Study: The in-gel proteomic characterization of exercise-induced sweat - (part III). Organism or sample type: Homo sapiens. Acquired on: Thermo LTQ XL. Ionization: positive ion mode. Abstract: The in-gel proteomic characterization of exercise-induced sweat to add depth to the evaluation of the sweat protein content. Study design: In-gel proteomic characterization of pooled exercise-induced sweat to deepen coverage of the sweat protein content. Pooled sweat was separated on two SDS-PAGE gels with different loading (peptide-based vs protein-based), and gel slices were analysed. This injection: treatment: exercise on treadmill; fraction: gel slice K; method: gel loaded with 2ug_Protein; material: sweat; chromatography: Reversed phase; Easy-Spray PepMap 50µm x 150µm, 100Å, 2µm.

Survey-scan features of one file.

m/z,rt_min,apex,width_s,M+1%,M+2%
1643.716,10.04,2.9e4,194,-,-
990.806,10.04,2.8e4,339,-,-
986.828,10.04,2.1e4,187,-,-
464.938,10.04,1.9e4,210,-,-
932.806,10.04,1.8e4,365,-,-
1177.832,10.04,1.3e4,187,-,-
1401.706,10.04,1.3e4,62,-,-
568.883,10.04,1.2e4,78,-,-
850.859,10.16,4.9e4,294,-,-
852.836,10.16,4.2e4,202,-,-
716.881,10.16,4.1e4,241,-,-
1584.724,10.16,3.6e4,164,-,-
1293.802,10.16,3.3e4,233,-,-
1409.785,10.16,3.1e4,163,-,-
958.913,10.16,2.9e4,272,-,-
1003.861,10.16,2.9e4,225,-,-
736.867,10.16,2.5e4,264,-,-
1560.799,10.16,2.4e4,187,-,-
1220.785,10.16,2.1e4,78,-,-
776.861,10.16,2.0e4,218,-,-
1162.781,10.16,2.0e4,156,-,-
998.825,10.16,1.8e4,278,-,-
915.961,10.16,1.7e4,163,-,-
1424.750,10.16,1.5e4,70,-,-
1942.742,10.16,1.4e4,39,-,-
1355.756,10.16,1.2e4,39,-,-
857.834,10.16,1.1e4,163,-,-
1427.782,10.29,5.1e4,218,-,-
1157.826,10.29,5.0e4,233,-,-
1316.769,10.29,3.5e4,195,-,-
1373.757,10.29,3.5e4,248,-,-
834.823,10.29,2.5e4,70,-,-
1296.763,10.29,2.5e4,86,-,-
522.902,10.29,2.2e4,294,-,-
889.870,10.29,2.2e4,256,-,-
1295.793,10.29,2.1e4,218,-,-
1699.732,10.29,1.7e4,148,-,-
1777.704,10.29,1.6e4,194,-,-
1338.741,10.29,1.3e4,78,-,-
1271.820,10.42,6.2e4,225,30,59
1369.799,10.42,5.9e4,256,-,-
446.927,10.42,5.5e4,287,-,-
988.810,10.42,5.5e4,264,-,-
714.885,10.42,5.3e4,241,-,-
1180.791,10.42,4.8e4,202,-,-
1411.759,10.42,2.8e4,187,-,-
1066.785,10.42,2.7e4,264,-,-
984.828,10.42,2.5e4,225,-,-
1122.793,10.42,2.4e4,218,-,-
732.896,10.42,2.3e4,226,-,-
580.907,10.42,2.3e4,309,-,-
734.891,10.42,2.3e4,271,-,-
1155.891,10.42,2.2e4,210,-,-
1146.770,10.42,2.1e4,39,-,-
1833.710,10.42,1.9e4,179,-,-
1025.847,10.42,1.5e4,148,-,-
1298.757,10.42,1.5e4,86,-,-
604.884,10.42,1.4e4,218,-,-
1387.818,10.42,1.4e4,70,-,-
1020.890,10.42,1.1e4,124,-,-
1680.704,10.55,4.2e4,202,44,-
1499.823,10.55,3.2e4,194,-,-
948.819,10.55,3.1e4,233,-,-
1277.772,10.55,2.8e4,241,-,-
1452.742,10.55,2.5e4,140,-,-
1082.813,10.55,2.5e4,70,-,-
1080.812,10.55,2.0e4,256,-,-
1361.874,10.55,1.8e4,271,-,-
1624.722,10.55,1.8e4,109,-,-
1084.788,10.55,1.6e4,255,-,-
1762.683,10.55,1.6e4,117,-,-
1544.774,10.55,1.5e4,86,-,-
1716.752,10.55,1.5e4,39,-,-
1202.769,10.55,1.4e4,109,-,-
1256.785,10.55,1.3e4,187,-,-
1091.925,10.55,1.2e4,116,-,-
1733.736,10.68,5.0e4,210,-,-
965.845,10.68,4.7e4,226,-,-
1218.787,10.68,3.7e4,248,-,-
678.869,10.68,3.7e4,225,-,-
1211.860,10.68,3.3e4,279,-,-
1429.778,10.68,2.9e4,202,-,-
1144.779,10.68,2.8e4,163,-,-
1254.804,10.68,2.4e4,210,-,-
1290.843,10.68,2.4e4,233,-,-
1008.815,10.68,2.3e4,272,-,-
1060.853,10.68,2.1e4,286,-,-
1524.769,10.68,2.0e4,194,-,-
1950.660,10.68,2.0e4,70,-,-
1265.733,10.68,1.8e4,171,-,-
1313.789,10.68,1.8e4,70,-,-
1835.703,10.68,1.8e4,163,-,-
1664.705,10.68,1.8e4,70,-,-
1393.762,10.68,1.7e4,125,-,-
856.811,10.68,1.7e4,249,-,-
890.855,10.68,1.4e4,86,-,-
1492.738,10.68,1.3e4,47,-,-
1091.761,10.68,1.2e4,55,-,-
1682.702,10.81,5.2e4,171,-,-
1924.734,10.81,4.5e4,78,-,-
924.849,10.81,4.0e4,287,-,-
1776.684,10.81,3.4e4,125,-,-
1235.811,10.81,3.0e4,163,-,-
1220.769,10.81,2.9e4,131,-,-
1586.723,10.81,2.5e4,148,-,-
1445.793,10.81,2.5e4,156,-,-
1828.755,10.81,2.3e4,172,-,-
1672.792,10.81,2.3e4,210,-,-
1490.741,10.81,2.2e4,241,-,-
1123.801,10.81,2.1e4,248,-,-
1522.791,10.81,1.9e4,178,-,-
1358.759,10.81,1.7e4,70,-,-
1528.729,10.81,1.7e4,47,-,-
1023.846,10.81,1.7e4,218,-,-
1105.798,10.81,1.7e4,193,-,-
1486.765,10.81,1.7e4,164,-,-
989.816,10.81,1.4e4,163,-,-
1374.754,10.94,5.4e4,241,-,-
985.851,10.94,5.3e4,249,-,-
1116.870,10.94,5.0e4,279,-,-
1349.793,10.94,4.4e4,264,-,-
1811.727,10.94,4.1e4,156,52,-
1278.769,10.94,3.5e4,264,-,-
1697.736,10.94,3.2e4,132,-,-
1233.821,10.94,3.1e4,241,-,-
1348.821,10.94,2.9e4,101,-,-
1488.746,10.94,2.5e4,195,-,-
1260.759,10.94,2.0e4,279,-,-
1182.787,10.94,2.0e4,264,-,-
1854.676,10.94,1.9e4,94,-,-
1101.817,10.94,1.9e4,146,-,-
1120.832,10.94,1.9e4,194,-,-
1717.743,10.94,1.7e4,187,-,-
1160.800,10.94,1.6e4,62,-,-
1640.752,10.94,1.5e4,132,-,-
1258.770,10.94,1.4e4,47,-,-
1318.759,10.94,1.2e4,179,-,-
1044.817,11.07,5.9e4,225,-,-
1001.863,11.07,4.7e4,256,54,-
1907.709,11.07,4.2e4,140,46,83
1816.680,11.07,4.1e4,156,44,66
1195.829,11.07,4.0e4,264,-,-
1558.800,11.07,3.9e4,148,-,-
1525.761,11.07,3.6e4,163,-,-
1602.709,11.07,3.6e4,171,-,-
1644.706,11.07,3.5e4,163,-,-
1255.806,11.07,3.5e4,148,-,-
1061.835,11.07,3.4e4,294,-,-
1793.720,11.07,3.0e4,94,-,-
1046.820,11.07,2.9e4,195,-,-
1239.768,11.07,2.7e4,109,111,-
1288.846,11.07,2.7e4,164,-,-
1028.802,11.07,2.6e4,279,-,-
1469.742,11.07,2.4e4,240,117,-
1715.746,11.07,2.4e4,171,-,-
1354.759,11.07,2.4e4,117,-,-
887.873,11.07,2.4e4,210,-,-
1366.818,11.07,2.4e4,116,-,-
1737.729,11.07,2.3e4,178,-,-
847.900,11.07,2.3e4,294,-,-
1734.747,11.07,2.0e4,225,-,-
1565.752,11.07,2.0e4,171,-,-
1351.789,11.07,2.0e4,263,-,-
1620.767,11.07,1.9e4,117,-,-
1797.709,11.07,1.5e4,62,-,-
1714.760,11.07,1.1e4,55,-,-
1523.762,11.21,6.1e4,202,-,-
1750.766,11.21,5.4e4,62,33,-
1912.663,11.21,4.8e4,70,-,-
1465.782,11.21,4.8e4,256,-,-
1778.683,11.21,4.6e4,194,-,-
1450.746,11.21,4.2e4,163,49,-
1611.831,11.21,4.1e4,124,-,-
1720.698,11.21,4.1e4,140,-,-
1563.754,11.21,3.4e4,101,-,-
1072.904,11.21,3.2e4,279,-,-
1159.821,11.21,3.1e4,85,-,-
1679.745,11.21,3.0e4,117,-,-
1790.757,11.21,2.6e4,148,-,-
1019.858,11.21,2.6e4,178,-,-
952.793,11.21,2.5e4,317,-,-
1270.833,11.21,2.5e4,125,-,-
1952.653,11.21,2.4e4,171,64,79
1684.686,11.21,2.2e4,39,-,-
1352.772,11.21,2.0e4,194,-,-
1881.781,11.21,2.0e4,70,-,-
1830.750,11.21,2.0e4,78,-,-
1585.726,11.21,1.9e4,70,-,-
1949.695,11.21,1.9e4,132,-,-
871.849,11.21,1.9e4,218,-,-
1942.746,11.21,1.8e4,47,-,-
1257.786,11.21,1.8e4,101,-,-
1856.672,11.21,1.8e4,117,-,-
1472.728,11.21,1.8e4,255,-,-
1987.698,11.21,1.7e4,47,-,-
1760.694,11.21,1.7e4,185,-,-
1732.770,11.21,1.7e4,171,-,-
1926.741,11.21,1.6e4,78,-,-
1402.839,11.21,1.6e4,70,-,-
1222.740,11.21,1.6e4,55,-,-
697.881,11.21,1.3e4,93,-,-
1810.753,11.21,1.2e4,62,-,-
1124.784,11.33,4.9e4,286,-,-
947.843,11.33,4.7e4,309,-,-
1735.734,11.33,4.5e4,124,-,-
1000.880,11.33,4.1e4,264,-,-
1738.688,11.33,3.6e4,156,45,-
1677.748,11.33,3.3e4,195,-,-
1813.728,11.33,3.0e4,93,-,-
1929.690,11.33,2.9e4,62,-,-
1005.834,11.33,2.6e4,256,-,-
1947.701,11.33,2.4e4,179,-,-
1175.828,11.33,2.4e4,241,-,-
1540.789,11.33,2.3e4,117,-,-
1353.808,11.33,2.3e4,264,-,-
1722.696,11.33,2.2e4,148,-,-
1749.789,11.33,2.0e4,54,-,-
1356.749,11.33,2.0e4,101,-,-
1413.747,11.33,1.9e4,210,102,-
1674.793,11.33,1.8e4,62,-,-
1992.643,11.33,1.8e4,117,-,-
964.872,11.33,1.7e4,93,-,-
1815.720,11.33,1.5e4,86,-,-
1898.657,11.33,1.4e4,62,-,-
1658.770,11.33,1.3e4,54,-,-
851.866,11.33,1.3e4,63,-,-
1549.730,11.33,1.2e4,92,-,-
576.963,11.33,1.2e4,100,-,-
718.857,11.33,1.2e4,70,-,-
1083.813,11.47,5.9e4,317,-,-
1500.819,11.47,5.5e4,179,-,-
929.833,11.47,5.1e4,302,-,-
1659.738,11.47,3.5e4,187,54,66
1230.861,11.47,3.4e4,218,-,-
1914.655,11.47,3.2e4,85,-,-
1268.782,11.47,3.1e4,217,-,-
1096.860,11.47,2.6e4,256,-,-
1219.786,11.47,2.6e4,278,-,-
1392.762,11.47,2.5e4,132,-,-
1603.749,11.47,2.3e4,93,-,-
1795.717,11.47,2.3e4,171,-,-
1755.726,11.47,2.2e4,218,79,-
1077.858,11.47,2.2e4,294,-,-
951.814,11.47,2.0e4,162,-,-
1520.802,11.47,1.9e4,78,-,-
1931.687,11.47,1.9e4,62,-,-
1234.814,11.47,1.9e4,225,-,-
1375.754,11.47,1.8e4,140,-,-
1967.693,11.47,1.8e4,109,-,-
1636.781,11.47,1.8e4,210,-,-
1502.797,11.47,1.8e4,77,-,-
1444.801,11.47,1.7e4,39,-,-
1259.779,11.47,1.5e4,101,-,-
1869.711,11.60,5.2e4,109,50,59
1485.766,11.60,4.2e4,218,-,-
1121.824,11.60,3.3e4,301,-,-
1216.810,11.60,2.9e4,202,-,-
1619.751,11.60,2.9e4,179,-,-
1365.825,11.60,2.9e4,255,-,-
1656.780,11.60,2.8e4,194,-,-
1509.729,11.60,2.7e4,256,-,-
1487.762,11.60,2.4e4,210,-,-
1115.878,11.60,2.3e4,272,-,-
1893.700,11.60,2.1e4,78,-,-
1910.702,11.60,2.0e4,46,101,-
1990.654,11.60,1.7e4,124,-,-
1172.798,11.60,1.7e4,271,-,-
1425.792,11.60,1.6e4,62,-,-
1792.752,11.60,1.5e4,139,-,-
1527.754,11.60,1.3e4,62,-,-
1719.723,11.60,1.1e4,62,-,-
941.885,11.72,6.1e4,279,44,19
922.891,11.72,5.6e4,279,-,-
1604.712,11.72,5.3e4,255,-,-
1076.877,11.72,4.2e4,186,-,-
834.848,11.72,3.7e4,331,-,-
1036.884,11.72,3.3e4,294,-,-
1089.932,11.72,3.0e4,294,-,-
1212.855,11.72,2.9e4,286,-,-
808.902,11.72,2.7e4,294,-,-
1214.827,11.72,2.7e4,263,-,-
979.833,11.72,2.5e4,115,-,-
997.844,11.72,2.5e4,279,-,-
1886.741,11.72,2.5e4,101,-,-
1779.687,11.72,2.0e4,117,120,-
1684.700,11.72,1.9e4,38,-,-
1754.748,11.72,1.9e4,85,-,-
884.834,11.72,1.8e4,100,-,-
1583.751,11.72,1.6e4,85,-,-
830.884,11.72,1.6e4,46,-,-
1337.753,11.72,1.5e4,148,-,-
1772.767,11.72,1.3e4,46,-,-
1420.834,11.72,1.3e4,61,-,-
940.902,11.85,5.3e4,279,-,-
1081.832,11.85,5.2e4,309,-,-
1346.830,11.85,5.1e4,123,-,-
1341.876,11.85,3.6e4,116,-,-
1090.915,11.85,3.5e4,279,-,-
1116.791,11.85,2.7e4,61,-,-
1621.743,11.85,2.7e4,194,-,-
1740.690,11.85,2.5e4,162,-,-
1606.711,11.85,2.4e4,108,-,-
807.905,11.85,2.3e4,302,-,-
1371.791,11.85,2.2e4,115,-,-
1874.663,11.85,2.2e4,209,-,-
1641.746,11.85,2.0e4,209,-,-
1623.749,11.85,1.9e4,248,-,-
1071.923,11.85,1.8e4,217,-,-
905.865,11.85,1.6e4,302,-,-
836.819,11.85,1.6e4,115,-,-
1345.781,11.85,1.5e4,68,-,-
1134.802,11.85,1.4e4,76,-,-
1742.683,11.85,1.4e4,139,-,-
694.902,11.85,1.3e4,53,-,-
1471.741,11.85,1.3e4,46,-,-
962.881,11.85,1.3e4,62,-,-
1064.807,11.98,5.9e4,317,-,-
1094.887,11.98,4.3e4,309,-,-
654.926,11.98,3.9e4,302,-,-
980.815,11.98,3.4e4,108,-,-
1510.726,11.98,3.3e4,69,-,-
849.876,11.98,3.0e4,155,-,-
1467.775,11.98,2.9e4,92,-,-
1126.771,11.98,2.2e4,293,-,-
810.816,11.98,2.0e4,111,-,-
1888.737,11.98,1.9e4,38,-,-
1614.731,11.98,1.6e4,68,94,-
677.888,11.98,1.5e4,75,-,-
418.994,11.98,1.1e4,98,-,-
687.975,12.11,4.0e4,76,-,-
831.865,12.11,3.2e4,302,-,-
964.804,12.11,2.6e4,135,-,-
842.866,12.11,2.5e4,114,-,-
1645.709,12.11,2.0e4,61,-,-
1388.742,12.11,1.7e4,68,-,-
464.938,12.11,1.7e4,61,-,-
925.871,12.24,6.0e4,137,20,-
920.916,12.24,5.9e4,122,19,-
915.961,12.24,4.3e4,91,-,-
828.828,12.24,3.8e4,139,-,-
1462.814,12.24,2.9e4,240,-,-
888.807,12.24,1.9e4,96,-,-
1380.703,12.24,1.8e4,99,-,-
561.911,12.24,1.8e4,122,-,-
1146.768,12.24,1.8e4,76,-,-
1093.825,12.24,1.5e4,53,-,-
1261.814,12.24,1.4e4,83,-,-
982.811,12.24,1.3e4,45,-,-
732.895,12.24,1.2e4,45,-,-
692.853,12.36,5.0e4,168,-,-
1336.756,12.36,3.6e4,208,-,-
1046.793,12.36,2.7e4,68,-,-
1118.787,12.36,2.2e4,98,-,-
1002.794,12.36,1.3e4,30,-,-
1073.918,12.36,1.2e4,45,-,-
1088.768,12.48,3.5e4,357,-,-
1066.798,12.48,2.2e4,66,-,-
746.885,12.48,1.5e4,104,-,-
742.878,12.48,1.4e4,81,-,-
722.828,12.48,1.0e4,116,-,-
860.843,12.61,2.4e4,108,-,-
1130.800,12.61,1.4e4,60,-,-
416.034,12.61,1.3e4,261,-,-
505.101,12.61,1.1e4,275,-,-
714.835,12.73,1.9e4,96,-,-
696.828,12.73,1.7e4,151,-,-
697.888,12.73,1.2e4,58,-,-
1202.772,12.73,1.1e4,78,-,-
741.897,12.73,1.0e4,73,-,-
1360.714,12.73,1.0e4,45,-,-
1355.760,12.73,9.7e3,60,-,-
872.799,12.73,8.3e3,45,-,-
930.830,12.86,3.3e4,186,-,-
970.818,12.86,1.7e4,96,-,-
985.820,12.86,1.2e4,75,-,-
972.798,12.86,9.5e3,38,-,-
618.852,12.86,8.4e3,112,-,-
816.834,12.98,5.9e4,143,-,-
954.789,12.98,2.5e4,128,-,-
1224.745,12.98,2.4e4,127,-,-
1100.783,12.98,1.8e4,48,-,-
732.845,12.98,1.7e4,120,-,-
720.851,12.98,1.7e4,105,-,-
852.811,12.98,1.4e4,111,-,-
430.887,12.98,1.2e4,423,-,-
1218.739,12.98,1.1e4,60,-,-
724.866,12.98,7.4e3,37,-,-
369.120,12.98,6.1e3,58,-,-
586.873,13.11,3.0e4,169,-,-
581.918,13.11,2.6e4,346,-,-
716.833,13.11,2.0e4,186,-,-
988.781,13.11,1.7e4,140,-,-
782.801,13.11,1.4e4,120,-,-
462.970,13.11,1.3e4,291,-,-
1226.739,13.11,1.1e4,55,-,-
700.850,13.11,1.1e4,37,-,-
582.887,13.11,8.0e3,36,-,-
674.844,13.23,3.1e4,147,-,-
462.892,13.23,2.3e4,208,-,-
678.819,13.23,1.6e4,105,-,-
